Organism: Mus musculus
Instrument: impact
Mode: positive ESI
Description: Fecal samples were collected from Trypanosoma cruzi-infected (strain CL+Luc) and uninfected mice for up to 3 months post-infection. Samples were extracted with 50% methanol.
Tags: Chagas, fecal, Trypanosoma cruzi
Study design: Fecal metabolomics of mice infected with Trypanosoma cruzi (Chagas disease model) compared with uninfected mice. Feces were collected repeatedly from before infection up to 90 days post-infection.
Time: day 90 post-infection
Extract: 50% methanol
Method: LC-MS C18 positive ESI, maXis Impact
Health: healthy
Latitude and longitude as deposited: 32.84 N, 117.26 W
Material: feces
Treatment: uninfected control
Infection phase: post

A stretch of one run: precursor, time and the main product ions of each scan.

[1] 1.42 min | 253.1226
strong (>30%): 120.0857 234.9545
medium (5-30%): 70.0715 84.0866 86.1012 110.0772 175.1236 198.9353 216.9445 235.9537 236.9526
weak (<5%): 103.0601 129.1099 130.0935 136.0795 137.0509 143.0426 147.1150 158.0983 160.0428 166.0912 193.0975 207.1111 213.9276

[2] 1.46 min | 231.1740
strong (>30%): 70.0718 86.1027
medium (5-30%): 69.0773 84.0510 84.0877 120.0846 147.1162 152.9574 174.9905 198.9341 212.9230 221.0627
weak (<5%): 159.0989

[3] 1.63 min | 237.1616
strong (>30%): 120.0855 234.9547
medium (5-30%): 72.0863 84.0856 103.0597 107.0556 110.0760 115.0598 121.0729 129.1075 146.0998 166.0912 167.9214 168.9303 169.9406 175.1221 185.9352 198.9346 201.9270 203.9425 216.9448 220.1374
weak (<5%): 130.0945 144.0865 147.1178 148.1190 149.0652 170.0609 204.9499

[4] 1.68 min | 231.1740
strong (>30%): 72.0874 86.1023
medium (5-30%): 69.0754 84.0872 110.0786 120.0856
weak (<5%): 130.0701 132.1069 146.0992 159.0954 163.0337 185.0869

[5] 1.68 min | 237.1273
strong (>30%): 120.0862 234.9547
medium (5-30%): 84.0867 107.0553 121.0867 166.0905 216.9456
weak (<5%): 72.0874 93.0757 103.0597 104.0550 110.0780 116.0751 121.0685 129.1070 130.0902 131.0556 147.1163 149.0638 156.9849 160.0434 168.9281 169.9380 186.9345 198.9327 201.9273 203.9443 204.9516 220.1410

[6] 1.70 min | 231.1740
strong (>30%): 72.0875 86.1028
medium (5-30%): 69.0765 70.0714 84.0864 87.1059 116.0747 130.0710 132.1068 198.9321 200.9491 216.9454
weak (<5%): 95.0640 120.0856

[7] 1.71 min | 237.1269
strong (>30%): 120.0855
medium (5-30%): 103.0598 107.0553 121.0899 149.0659 166.0920 216.9427 234.9568
weak (<5%): 70.0707 84.0864 91.0614 110.0755 130.0694 130.0899 131.0544 136.0858 144.0867 147.1173 165.0720 166.0712 167.9217 168.9259 169.9362 174.9893 183.9177 184.9766 198.9351 201.9280 203.9417 204.9444 213.9279

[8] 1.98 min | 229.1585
strong (>30%): 70.0709 86.1026 116.0754
medium (5-30%): 69.0738 72.0862 84.0870 84.9650 117.0807 176.9850 184.9765 185.9742 191.9442 200.9514 212.9262

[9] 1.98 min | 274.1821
strong (>30%): 234.9555
medium (5-30%): 72.0869 84.0508 110.0758 115.0910 121.0336 129.1066 130.0923 132.1078 175.1260 198.9317 216.9445 235.9577 252.9641
weak (<5%): 84.0866 84.9654 86.1031 120.0854 121.0715 132.0851 136.0825 166.9845 200.9481 236.9499

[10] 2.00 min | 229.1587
strong (>30%): 70.0721 86.1025 116.0755
medium (5-30%): 72.0886 110.0766 117.0762 175.1250
weak (<5%): 84.9658 174.9874 175.9883 176.9844 200.9509

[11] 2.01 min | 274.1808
strong (>30%): 234.9552
medium (5-30%): 72.0880 84.9659 86.1033 110.0782 115.0924 120.0844 121.0679 129.1072 132.1068 136.0797 198.9360 216.9448 235.9544 252.9664
weak (<5%): 116.0770 121.0325 130.0704 143.0890 157.1045 166.9835 175.1243 230.9414 248.9473

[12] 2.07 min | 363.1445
strong (>30%): 260.1075 278.1151 304.0957
medium (5-30%): 74.0635 86.0408 86.1021 110.0758 140.0753 223.1601 231.0813 276.0992 279.1245 305.1006 337.2117
weak (<5%): 70.0708 99.0615 129.1078 132.1074 188.0743 205.1021 212.1175 232.1116 233.0923 261.1056

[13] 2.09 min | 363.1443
strong (>30%): 278.1170 304.0958
medium (5-30%): 86.0409 86.1020 110.0762 140.0733 150.0609 176.0770 184.1131 232.1103 233.0971 260.1054 279.1205 305.1022
weak (<5%): 113.0766 130.0710 131.0833 141.0765 190.0782 261.1093 276.1036 310.9201 337.2044

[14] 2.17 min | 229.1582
strong (>30%): 86.1025 116.0754
medium (5-30%): 70.0724
weak (<5%): 69.0763 71.0743 72.0866 84.0888 86.0735 87.1064 110.0762 117.0783 174.9911 181.9538 194.9149 200.9474

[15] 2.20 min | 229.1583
strong (>30%): 70.0717 86.1023 116.0755
medium (5-30%): 69.0772 87.1045 110.0765
weak (<5%): 71.0766 72.0859 84.0876 117.0772 130.0703 156.9794 174.9916 229.1570

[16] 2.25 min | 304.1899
strong (>30%): 74.0659 86.1020 100.0824 102.0959 132.1068 145.1017
medium (5-30%): 70.0716 72.0852 84.0500 84.0883 101.0771 110.0761 120.0862 123.1238 127.0905 130.0907 136.0799 137.1126 141.1420 146.1060 157.1364 169.1364 173.0967 185.1683 187.1478 197.1323 203.1431 215.1440 233.1558 239.0221 245.1319 257.0348 263.9069 264.2122 281.9205 302.1966

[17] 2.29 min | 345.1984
strong (>30%): 136.0802
medium (5-30%): 72.0867 84.0499 84.0870 86.1026 91.0618 102.0603 110.0762 112.0557 119.0535 126.0602 129.1064 130.0926 132.0506 132.1077 138.0960 141.1064 145.0644 145.1009 147.0564 147.1167 155.0861 156.0898 165.0575 171.1175 175.1204 183.1153 189.0903 201.1269 215.1465 231.0846 284.1199 285.1020 302.1180 327.1194 343.2076

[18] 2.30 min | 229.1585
strong (>30%): 70.0720 72.0873 86.1022 116.0756
medium (5-30%): 117.0787
weak (<5%): 69.0776 73.0900 84.0867 87.1059 110.0772 123.0449 128.1109 130.0927 132.1043 141.1051 149.0643 158.0945 159.9708 185.9791 212.9250

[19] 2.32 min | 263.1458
strong (>30%): 137.0642
medium (5-30%): 72.0870 86.1027 120.0861 132.0851 142.0682 144.0868 159.0957 170.0649 179.0757 188.0747 239.0267 244.9398 250.1484 257.0358
weak (<5%): 84.0863 91.0612 110.0762 116.0764 122.0423 123.0510 130.0673 133.0891 145.0852 146.0669 158.0992 167.0004 171.0665 192.0363 203.0051 203.0884 216.9458 221.0166 234.9525 237.9460 252.9690

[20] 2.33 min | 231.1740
strong (>30%): 72.0873 86.1020 116.0757
medium (5-30%): 70.0718 87.1067 132.1069
weak (<5%): 69.0752 71.0758 73.0911 74.0669 84.0860 110.0650 113.1119 117.0796 120.0870 130.0732 130.0907 229.1666

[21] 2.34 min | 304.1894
strong (>30%): 74.0662 86.1026 100.0816 132.1067 145.1014
medium (5-30%): 70.0725 72.0881 82.0707 84.0877 101.0766 110.0754 120.0853 125.0647 127.0917 129.1085 130.0908 137.1124 141.1411 146.0849 155.0846 156.0805 159.1189 169.1390 173.0964 187.1471 197.1329 203.1424 221.1659 233.1558 239.0232 245.1356 245.8998 257.0368 263.9076 264.2070 281.9120

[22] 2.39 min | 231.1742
strong (>30%): 72.0875 86.1023 116.0757
medium (5-30%): 70.0714 132.1069
weak (<5%): 69.0773 73.0917 84.0875 87.1053 107.0510 117.0797 120.0857 130.0894 136.0810 141.1059 187.1486

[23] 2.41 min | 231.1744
strong (>30%): 70.0718 72.0875 86.1025 116.0756
medium (5-30%): 84.0874 132.1065
weak (<5%): 69.0759 71.0763 73.0911 74.0674 87.1053 91.0593 98.0654 101.0759 103.0585 107.0542 110.0777 113.1150 117.0786 120.0860 130.0908 133.1106 136.0795 147.1203 168.0874 187.1505

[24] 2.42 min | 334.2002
strong (>30%): 102.0602 130.0912 173.0966 175.1118
medium (5-30%): 74.0667 84.0511 84.0873 86.1031 107.0542 112.0813 132.1076 136.0788 141.0723 155.0859 157.1013 169.1401 187.1487 197.1316 201.0912 203.1056 215.1450 232.1115 233.1545 243.1371 272.1673
weak (<5%): 70.0723 110.0766 113.0770 129.1080 131.0926 147.1174 156.0883 159.0860 185.0998 185.1692 291.0125

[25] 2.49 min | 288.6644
strong (>30%): 107.0542 120.0854 130.0922
medium (5-30%): 70.0721 72.0886 84.0512 84.0872 86.1022 95.0684 103.0613 110.0770 113.0766 116.0748 121.0870 129.1072 136.0788 143.1184 147.1170 152.0699 156.0824 158.0939 159.0984 162.9881 167.0972 175.1233 179.0031 181.0001 182.0023 187.1487 190.9963 191.1249 204.0157 217.1008 244.1684 245.1187 263.9096

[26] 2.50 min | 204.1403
strong (>30%): 84.0870 103.0604 118.0707 120.0854 132.0486 146.0650
medium (5-30%): 86.1009 93.0767 105.0395 117.0761 119.0772 121.0896 130.0904 132.0836 142.0705 143.0747 144.0890 147.0680 147.1174 156.9802 159.0964 160.0443 170.0635 174.9860 178.0527 188.0731
weak (<5%): 115.0601 188.1173

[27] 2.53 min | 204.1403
strong (>30%): 103.0596 120.0850 146.0651
medium (5-30%): 84.0861 86.1013 91.0608 93.0768 104.0541 105.0513 118.0698 119.0760 129.1051 130.0717 130.0895 132.0504 132.0855 142.0698 143.0782 144.0864 147.1173 159.0967 174.9907 178.0539
weak (<5%): 77.0454 131.0955 156.9750 176.0751 178.9832

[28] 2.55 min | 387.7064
strong (>30%): 86.1022 147.1180 159.0819 201.1274 244.1689
medium (5-30%): 70.0721 72.0874 84.0508 84.0866 88.0434 102.0588 110.0769 116.0756 120.0865 129.1070 130.0913 132.1075 136.0823 141.0705 143.0506 157.0668 157.1006 161.0969 167.0496 167.0870 173.0969 184.0773 185.0601 187.0755 197.1325 202.0872 226.1547 239.1055 245.1722 281.1158 331.1992

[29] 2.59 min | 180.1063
strong (>30%): 103.0598 120.0861
medium (5-30%): 91.0602 104.0546 105.0582 107.0413 121.0689 132.0491 160.0447 161.0510 174.9902
weak (<5%): 77.0429 84.0850 88.9971 93.0752 95.0564 118.0696 121.0893 122.0298 133.0558 135.0378 138.9689 145.0305 146.0289 150.0195 176.9838 178.0544

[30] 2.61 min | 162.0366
strong (>30%): 89.0450 116.0544 134.0644 144.0493
medium (5-30%): 79.0594 107.0543 117.0603 133.0576 145.0556 148.0160
weak (<5%): 90.0467 91.0587 95.0556 104.0530 105.0501 106.0694 115.0474 119.0251 119.0476 126.0385 128.0281 128.0559 132.0515 144.0841 146.0612 148.0433 160.0428

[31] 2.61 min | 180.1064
strong (>30%): 103.0604 120.0863
medium (5-30%): 93.0753 104.0552 107.0427 121.0699 121.0916 132.0480 135.0359 150.0216 160.0433 161.0507
weak (<5%): 70.9877 77.0446 79.0502 88.9969 91.0610 95.0568 103.0361 105.0513 122.0678 133.0571 141.0168 144.0483 158.9715 162.0576 174.9905 176.9876 178.0522

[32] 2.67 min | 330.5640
strong (>30%): 162.0596 282.0317
medium (5-30%): 163.0628 190.0535 202.0218 210.0481 220.0323 228.0580 238.0422 246.0113 254.0366 256.0528 264.0218
weak (<5%): 116.0551 134.0650 144.0495 148.0439 174.0259 184.0134 192.0377 200.0056 208.0647 218.0160 221.0361 236.0296 239.0474 257.0566 265.0239 283.0359 300.0419

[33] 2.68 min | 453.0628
strong (>30%): 264.0215 282.0319
medium (5-30%): 130.0908 147.1168 162.0594 163.0649 190.0547 202.0211 209.1451 220.0339 230.0450 238.0410 246.0152 256.0519 265.0240 283.0357 300.0414 453.0628
weak (<5%): 86.1026 110.0760 120.0842 129.1074 136.0804 147.0810 156.0818 208.0656 210.0472 215.1441 225.1022 228.0610 236.0271 244.1327 247.0167 247.1097 254.0371 273.0254

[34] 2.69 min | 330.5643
strong (>30%): 162.0598 282.0322
medium (5-30%): 163.0630 190.0541 202.0216 210.0484 220.0323 228.0579 238.0429 246.0115 254.0372 256.0531 264.0218 300.0425
weak (<5%): 116.0548 134.0655 144.0493 148.0446 174.0277 192.0381 200.0062 208.0641 218.0154 229.1586 236.0286 239.0446 257.0558 265.0254 283.0350

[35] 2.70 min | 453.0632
strong (>30%): 264.0212 282.0318
medium (5-30%): 110.0772 162.0606 163.0627 190.0527 202.0229 208.0653 220.0318 230.0462 238.0421 244.1307 246.0121 256.0519 265.0250 283.0351 300.0418 453.0600
weak (<5%): 70.0712 86.1029 116.0765 120.0877 129.1074 130.0902 136.0786 147.0821 147.1166 156.0820 175.1239 209.1422 230.0834 236.0241 245.1881 247.1141 257.0556 301.0453

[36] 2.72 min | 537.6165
strong (>30%): 162.0597 190.0543 208.0648 282.0319 453.0632
medium (5-30%): 163.0627 209.0679 246.0106 264.0217 283.0348 300.0413 454.0669 471.0729 472.0783
weak (<5%): 147.1190 164.0664 187.1491 191.0579 236.0443 238.0415 256.0528 265.0252 284.0353 286.0256 328.0368 330.2074 455.0697 457.0584 473.0759

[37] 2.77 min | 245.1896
strong (>30%): 86.1024 162.0598
medium (5-30%): 69.0767 84.0874 87.1056 116.0532 132.1070 134.0647 144.0495 192.0379 202.0214 210.0475 218.0192 220.0317 228.0577 236.0284 238.0428
weak (<5%): 70.0714 120.0864 130.0928 136.0811 146.0647 147.1190 148.0452 155.1232 163.0627 172.0098 174.0257 175.1236 184.0101 188.0388 190.0226 200.0050 208.0320 221.0362 226.0459

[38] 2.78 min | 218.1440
strong (>30%): 120.0853
medium (5-30%): 84.0867 85.0902 86.1040 87.1071 91.0602 103.0594 105.0486 107.0545 110.0756 112.1138 116.0752 130.0697 130.0989 132.0897 134.0650 135.0086 143.1229 144.0868 146.0624 150.0715 159.0955 162.0578 165.0969 170.0881 175.1227 204.0530

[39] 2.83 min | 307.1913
strong (>30%): 70.0712 84.0859 86.1023 110.0770 130.0921 147.1167 175.1235 272.1760 305.1599
medium (5-30%): 72.0868 84.0526 107.0554 112.0880 115.0899 116.0744 120.0864 127.0908 128.1119 129.1071 132.0863 136.0828 146.0654 156.0832 158.0951 162.0620 167.1010 170.1034 176.1217 188.0736 201.1284 206.1225 244.1696 255.1472 273.1787 282.0300 301.1918

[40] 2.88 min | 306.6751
strong (>30%): 86.1023 110.0765 175.1228 267.1125
medium (5-30%): 70.0716 72.0879 84.0500 84.0872 112.0905 116.0764 120.0862 129.1079 130.0918 136.0803 156.0813 158.0983 162.0584 166.0649 166.1031 170.1007 176.0857 183.1172 194.0988 201.1250 220.1863 221.1072 221.1693 239.1173 244.1690 249.1014 250.0894 255.1481 264.2094 272.1763 274.1914 305.1594
